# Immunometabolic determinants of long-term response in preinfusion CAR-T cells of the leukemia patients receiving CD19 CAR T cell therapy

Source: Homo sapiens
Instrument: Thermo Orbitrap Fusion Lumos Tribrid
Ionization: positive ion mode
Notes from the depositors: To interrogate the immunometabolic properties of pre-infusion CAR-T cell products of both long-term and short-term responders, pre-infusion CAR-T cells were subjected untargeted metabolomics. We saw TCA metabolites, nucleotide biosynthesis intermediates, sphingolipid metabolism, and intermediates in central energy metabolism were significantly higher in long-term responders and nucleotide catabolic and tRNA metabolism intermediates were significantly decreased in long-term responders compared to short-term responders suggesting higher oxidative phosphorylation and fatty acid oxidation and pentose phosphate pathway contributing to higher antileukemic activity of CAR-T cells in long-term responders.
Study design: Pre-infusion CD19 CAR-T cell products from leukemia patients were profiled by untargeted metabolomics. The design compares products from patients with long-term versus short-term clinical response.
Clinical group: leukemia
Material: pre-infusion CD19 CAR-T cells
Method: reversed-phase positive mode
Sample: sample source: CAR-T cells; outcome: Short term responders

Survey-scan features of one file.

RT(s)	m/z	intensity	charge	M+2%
67	146.118	5.3e5	-	-
67	188.103	4.4e5	-	-
67	131.052	4.3e5	-	-
67	157.061	2.6e5	-	-
67	280.847	2.5e5	-	-
67	268.821	1.7e5	-	-
68	167.055	5.4e5	-	-
68	171.076	5.0e5	-	-
68	139.112	4.2e5	-	-
68	185.015	3.3e5	-	-
68	115.075	3.2e5	-	-
68	169.122	3.1e5	-	-
68	203.150	2.4e5	-	-
68	1054.341	2.4e5	-	-
68	332.096	2.1e5	-	-
68	229.907	1.9e5	-	-
68	139.075	4.7e5	-	-
68	268.891	2.4e5	-	-
68	272.862	2.3e5	-	-
68	371.137	1.8e5	-	-
69	589.044	2.5e5	-	-
69	405.009	2.1e5	-	-
69	348.858	1.9e5	-	-
69	250.881	1.8e5	-	-
69	182.962	1.6e5	-	-
69	113.964	1.3e6	-	-
69	130.050	8.5e5	-	-
69	427.095	8.4e5	-	-
69	145.068	4.7e5	-	-
69	171.138	3.9e5	-	-
69	131.052	3.3e5	-	-
69	125.096	3.2e5	-	-
69	200.972	3.1e5	-	-
69	216.920	2.6e5	-	-
69	164.948	2.6e5	-	-
69	196.933	2.0e5	-	-
69	201.986	1.8e5	-	-
69	211.133	1.7e5	-	-
69	449.078	1.6e5	-	-
70	118.943	1.2e6	-	-
70	193.930	8.3e5	-	-
70	214.051	4.3e5	-	-
70	172.952	3.5e5	-	-
70	112.039	3.0e5	-	-
70	198.909	2.8e5	-	-
70	121.101	2.5e5	-	-
70	291.907	2.4e5	-	-
70	184.986	2.1e5	-	-
70	611.026	2.0e5	-	-
70	370.840	2.0e5	-	-
70	264.097	1.9e5	-	-
70	169.035	1.9e5	-	-
70	184.970	1.9e5	-	-
70	211.941	1.7e5	-	-
70	178.072	1.7e5	-	-
70	393.083	1.2e6	-	-
70	139.982	6.2e5	-	-
70	335.095	5.6e5	-	-
70	215.912	2.3e5	-	-
71	137.132	1.1e6	-	-
71	142.050	2.7e5	-	-
71	161.092	2.7e5	-	-
71	527.158	2.5e5	-	-
71	138.066	2.0e5	-	-
71	154.942	1.8e5	-	-
72	368.023	8.0e5	-	-
72	487.982	3.7e5	-	-
72	466.000	2.2e5	-	-
72	607.941	1.9e5	-	-
72	163.148	2.7e5	-	-
72	226.043	2.6e5	-	-
73	112.050	1.4e6	-	-
73	145.050	1.0e6	-	-
73	666.175	9.3e5	1	-
73	688.157	6.1e5	-	-
73	605.023	5.3e5	-	-
73	710.139	4.9e5	-	-
73	198.087	3.1e5	-	-
73	135.044	3.1e5	-	-
73	435.018	2.8e5	-	-
73	183.102	2.1e5	-	-
73	433.093	2.1e5	-	-
73	246.233	2.0e5	-	-
73	431.072	2.0e5	-	-
73	108.044	2.0e5	-	-
73	114.091	2.0e5	-	-
73	517.002	1.8e5	-	-
73	170.096	1.7e5	-	-
73	821.164	1.7e5	-	-
73	707.222	1.5e6	1	-
73	343.124	1.1e6	-	-
73	495.020	1.0e6	1	-
73	827.180	8.8e5	1	-
73	603.204	7.6e5	-	-
73	427.076	7.6e5	-	-
73	261.037	7.5e5	-	-
73	765.180	7.1e5	1	-
73	433.020	7.0e5	-	-
73	275.993	6.0e5	-	-
73	479.047	5.4e5	-	-
73	289.092	5.4e5	-	-
73	342.140	4.9e5	-	-
73	443.048	4.6e5	-	-
73	178.286	4.5e5	-	-
73	367.082	4.1e5	-	-
73	397.042	4.1e5	-	-
73	180.087	4.0e5	-	-
73	387.040	3.9e5	-	-
73	191.039	3.7e5	-	-
73	200.044	3.7e5	-	-
73	396.035	3.6e5	-	-
73	109.028	3.4e5	-	-
73	362.097	3.4e5	-	-
73	155.107	3.2e5	-	-
73	947.138	3.1e5	-	-
73	411.098	2.8e5	-	-
73	198.097	2.6e5	-	-
73	501.038	2.5e5	-	-
73	369.029	2.3e5	-	-
73	202.089	2.3e5	-	-
73	277.001	2.2e5	-	-
73	163.060	2.2e5	-	-
73	543.023	2.0e5	-	-
73	592.996	1.9e5	-	-
73	202.063	1.9e5	-	-
73	259.081	1.7e5	-	-
74	388.181	6.2e5	-	-
74	139.050	4.7e5	-	-
74	123.117	3.9e5	-	-
74	394.084	3.9e5	-	-
74	204.087	2.2e5	-	-
74	171.101	2.1e5	-	-
74	274.092	1.9e5	-	-
75	199.169	9.1e5	-	-
75	135.117	3.7e5	-	-
75	426.991	3.7e5	-	-
75	138.055	3.4e5	-	-
75	143.070	2.9e5	-	-
75	137.096	2.4e5	-	-
75	724.981	2.3e5	-	-
75	144.102	2.0e5	-	-
75	149.060	1.9e5	-	-
75	122.060	1.9e5	-	-
75	148.039	1.7e5	-	-
75	630.071	1.1e6	1	-
75	652.053	5.8e5	-	-
75	113.071	4.0e5	-	-
75	181.159	2.7e5	-	-
75	140.071	2.2e5	-	-
75	109.065	2.1e5	-	-
75	147.113	2.1e5	-	-
75	667.084	1.8e5	-	-
76	141.066	9.0e5	-	-
76	608.089	6.4e5	1	-
76	109.101	4.8e5	-	-
76	549.972	2.6e5	-	-
76	152.047	1.6e5	-	-
76	113.107	7.1e5	-	-
76	207.053	2.2e5	-	-
76	122.071	2.0e5	-	-
76	674.034	1.9e5	-	-
77	159.969	8.9e5	-	-
77	262.907	6.4e5	-	-
77	382.866	5.0e5	-	-
77	176.972	2.8e5	-	-
77	186.076	1.7e5	-	-
78	143.997	2.2e5	-	-
78	404.848	1.7e5	-	-
78	114.055	6.7e5	-	-
78	139.050	4.8e5	-	-
78	604.043	1.9e5	-	-
78	131.974	1.8e5	-	-
78	259.245	1.6e5	-	-
79	124.039	6.5e5	-	-
79	582.061	5.8e5	1	-
79	172.977	3.7e5	-	-
79	130.982	3.4e5	-	-
79	197.154	3.0e5	-	-
79	172.992	1.7e5	-	-
79	149.961	3.1e5	-	-
79	144.998	2.2e5	-	-
80	201.087	1.6e5	-	-
81	157.011	9.4e5	-	-
81	115.087	5.2e5	-	-
81	153.998	2.6e5	-	-
81	184.970	1.7e5	-	-
81	113.964	1.0e6	-	-
81	135.945	6.5e5	-	-
81	131.052	3.8e5	-	-
81	178.993	3.4e5	-	-
81	219.098	2.8e5	-	-
81	298.952	1.8e5	-	-
82	472.443	2.2e5	-	-
83	139.050	4.8e5	-	-
83	158.977	1.9e5	-	-
84	267.109	2.2e5	-	-
84	163.940	4.7e5	-	-
85	249.108	5.0e5	-	-
85	113.964	1.1e6	-	-
85	115.050	5.3e5	-	-
85	136.953	4.8e5	-	-
85	476.939	2.3e5	-	-
85	608.925	1.8e5	-	-
85	177.956	1.7e5	-	-
86	118.943	1.1e6	-	-
86	369.007	8.6e5	-	-
86	174.039	7.6e5	-	-
86	671.061	6.2e5	-	-
86	649.079	5.4e5	-	-
86	693.042	5.0e5	-	-
86	466.984	4.3e5	-	-
86	488.966	3.6e5	-	-
86	127.112	2.5e5	-	-
86	148.061	2.4e5	-	-
86	172.108	2.1e5	-	-
86	155.974	1.7e5	-	-
86	190.013	1.6e5	-	-
87	371.124	3.7e5	-	-
87	195.138	3.2e5	-	-
87	164.057	2.5e5	-	-
87	378.962	2.3e5	-	-
87	183.174	2.2e5	-	-
87	381.000	2.2e5	-	-
87	181.122	2.1e5	-	-
87	445.002	1.9e5	-	-
87	146.938	1.9e5	-	-
87	423.960	1.7e5	-	-
87	137.132	1.1e6	-	-
87	135.945	9.1e5	-	-
87	277.103	9.0e5	-	-
87	127.087	4.8e5	-	-
87	131.045	1.6e5	-	-
88	338.145	4.6e5	-	-
88	127.075	4.0e5	-	-
88	151.112	2.2e5	-	-
88	140.071	1.8e5	-	-
89	450.172	8.4e5	-	-
89	266.075	8.4e5	-	-
89	244.093	8.1e5	-	-
89	210.089	2.9e5	-	-
89	202.088	2.4e5	-	-
89	146.118	1.9e5	-	-
89	127.133	1.2e6	-	-
89	170.100	1.0e6	-	-
89	178.283	5.7e5	-	-
89	305.185	2.5e5	-	-
89	278.033	1.7e5	-	-
90	213.030	4.8e5	-	-
90	226.061	3.7e5	-	-
90	317.212	2.7e5	-	-
91	113.964	9.5e5	-	-
91	484.117	7.2e5	-	-
91	242.562	4.3e5	-	-
91	169.086	3.2e5	-	-
91	224.068	3.2e5	-	-
91	511.993	2.5e5	-	-
92	392.034	1.0e6	-	-
92	162.076	5.9e5	-	-
92	111.055	4.5e5	-	-
92	739.097	4.2e5	-	-
92	499.967	3.9e5	-	-
92	127.050	3.7e5	-	-
92	129.102	3.6e5	-	-
92	446.988	3.2e5	-	-
92	428.008	2.5e5	-	-
92	437.966	2.0e5	-	-
92	140.070	1.6e5	-	-
92	717.115	1.2e6	-	-
92	113.034	9.6e5	-	-
92	126.055	6.4e5	-	-
92	173.092	5.3e5	-	-
92	178.286	5.2e5	-	-
92	358.104	4.4e5	-	-
92	401.990	3.9e5	-	-
92	333.061	2.9e5	-	-
92	386.027	1.9e5	-	-
92	130.086	1.8e5	-	-
92	146.093	1.8e5	-	-
92	404.028	1.7e5	-	-
92	151.050	1.6e5	-	-
93	157.097	1.1e6	-	-
93	174.149	9.0e5	-	-
93	124.039	7.2e5	-	-
93	125.036	6.6e5	-	-
93	155.082	5.8e5	-	-
93	262.175	5.6e5	-	-
93	176.985	4.9e5	-	-
93	733.110	4.6e5	-	-
93	727.123	3.6e5	-	-
93	161.012	3.6e5	-	-
93	664.116	3.1e5	-	-
93	665.115	2.8e5	-	-
93	119.035	2.5e5	-	-
93	198.157	2.3e5	-	-
93	150.055	2.3e5	-	-
93	153.041	2.3e5	-	-
93	332.562	2.2e5	-	-
93	174.991	2.1e5	-	-
93	178.946	1.9e5	-	-
93	542.068	1.9e5	-	-
93	193.029	1.6e5	-	-
94	386.047	1.5e6	1	-
94	371.037	5.7e5	-	-
94	167.081	2.3e5	-	-
94	146.027	2.2e5	-	-
94	179.049	2.2e5	-	-
94	160.060	1.8e5	-	-
94	168.065	1.7e5	-	-
94	145.035	1.6e5	-	-
94	102.128	8.3e5	-	-
94	295.066	7.1e5	-	-
94	138.043	4.2e5	-	-
94	175.002	4.0e5	-	-
94	133.032	3.7e5	-	-
94	131.052	3.6e5	-	-
94	155.070	2.9e5	-	-
95	150.058	1.0e6	-	-
95	141.066	8.0e5	1	-
95	128.951	4.1e5	-	-
95	352.055	2.1e5	-	-
95	408.029	2.2e5	-	-
96	139.982	1.0e6	-	-
96	130.966	2.7e5	-	-
98	113.107	7.2e5	-	-
98	182.985	4.9e5	-	-
98	130.008	5.8e5	-	-
98	145.068	4.7e5	-	-
98	110.009	1.7e5	-	-
99	124.039	6.8e5	-	-
99	114.971	2.0e5	-	-
99	113.964	1.5e6	-	-
99	139.982	1.1e6	-	-
99	158.003	8.5e5	-	-
99	186.956	4.5e5	-	-
99	140.070	1.7e5	-	-
100	128.019	2.9e5	-	-
100	139.963	2.4e5	-	-
100	137.132	9.9e5	-	-
100	132.037	4.4e5	-	-
100	148.019	2.0e5	-	-
101	131.052	3.5e5	-	-
101	130.024	3.5e5	-	-
101	142.020	1.8e5	-	-
102	113.964	1.3e6	-	-
102	130.050	6.7e5	-	-
102	247.008	4.2e5	-	-
102	459.058	2.2e5	-	-
102	286.956	1.8e5	-	-
102	241.023	1.1e6	-	-
102	235.015	5.7e5	-	-
102	296.984	4.1e5	-	-
102	469.013	3.0e5	-	-
103	141.015	1.4e6	1	-
103	447.030	1.3e6	1	-
103	179.049	1.3e6	-	-
103	417.070	1.2e6	1	-
103	131.031	1.0e6	-	-
103	292.005	8.3e5	-	-
103	151.054	6.9e5	-	-
103	160.032	6.7e5	-	-
103	431.059	5.2e5	-	-
103	130.024	4.9e5	-	-
103	437.028	4.4e5	-	-
103	216.033	2.9e5	-	-
103	129.018	2.8e5	-	-
103	112.014	2.6e5	-	-
103	424.015	2.2e5	-	-
103	259.034	2.2e5	-	-
103	566.989	1.7e5	-	-
103	197.059	1.3e6	1	-
103	132.037	1.1e6	-	-
103	415.094	8.6e5	1	-
103	402.033	6.8e5	-	-
103	218.035	6.4e5	-	-
103	140.009	5.7e5	-	-
103	113.020	3.6e5	-	-
103	281.012	3.4e5	-	-
103	267.023	3.2e5	-	-
103	213.080	2.8e5	-	-
103	223.992	2.5e5	-	-
103	428.037	2.1e5	-	-
103	265.034	2.1e5	-	-
103	545.007	2.0e5	-	-
103	459.010	1.8e5	-	-
103	453.040	1.8e5	-	-
103	439.051	1.7e5	-	-
103	515.046	1.7e5	-	-
103	444.029	1.6e5	-	-
104	295.976	8.1e5	-	-
104	113.107	6.5e5	-	-
104	133.043	3.2e5	-	-
104	529.035	3.2e5	-	-
104	114.026	2.8e5	-	-
104	165.091	2.6e5	-	-
104	627.110	2.4e5	-	-
104	205.981	1.9e5	-	-
104	415.080	1.7e5	-	-
104	332.983	1.6e5	-	-
104	131.031	9.5e5	-	-
104	137.132	9.5e5	-	-
